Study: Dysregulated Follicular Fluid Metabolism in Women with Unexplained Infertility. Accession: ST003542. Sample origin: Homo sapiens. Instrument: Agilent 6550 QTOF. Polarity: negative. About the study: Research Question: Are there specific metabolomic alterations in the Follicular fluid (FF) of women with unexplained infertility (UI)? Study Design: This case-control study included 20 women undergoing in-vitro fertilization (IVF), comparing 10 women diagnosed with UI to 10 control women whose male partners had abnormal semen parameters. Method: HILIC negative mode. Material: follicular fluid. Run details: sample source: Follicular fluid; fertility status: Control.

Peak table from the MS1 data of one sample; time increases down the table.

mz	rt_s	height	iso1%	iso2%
745.5348	265	1.0e4	-	-
750.5300	265	1.0e4	58	25
735.5070	265	9.7e3	39	-
722.4991	265	9.4e3	57	-
749.5448	265	7.0e3	-	-
831.6400	265	6.9e3	47	-
766.5292	265	6.8e3	-	-
108.8980	265	6.4e3	-	-
811.4527	265	6.2e3	-	-
775.5774	265	5.7e3	-	-
831.5129	265	5.0e3	-	-
110.8949	265	4.6e3	-	-
813.4525	265	4.4e3	-	-
724.5131	265	4.4e3	-	-
685.5140	265	3.5e3	-	-
709.4914	265	3.4e3	-	-
773.5620	265	3.3e3	-	-
742.5245	270	6.4e3	-	-
726.5267	270	4.3e3	-	-
464.3051	270	2.5e3	-	-
588.3182	276	1.9e4	30	-
578.2897	276	1.0e4	29	-
528.2957	276	1.0e4	-	-
590.3320	276	7.7e3	-	-
128.9553	276	7.6e3	-	-
652.3096	276	6.9e3	-	-
580.2958	276	5.8e3	-	-
642.2779	276	4.7e3	-	-
142.0616	276	3.8e3	-	-
118.9266	276	3.7e3	-	-
283.2567	276	3.0e3	-	-
632.2455	276	2.7e3	-	-
564.3201	280	1.2e5	24	-
568.3509	280	1.2e5	25	4
566.3344	280	6.5e4	25	-
504.2991	280	6.0e4	23	-
558.3202	280	5.7e4	25	28
508.3305	280	5.5e4	24	-
554.2912	280	5.2e4	25	-
556.2998	280	3.6e4	27	-
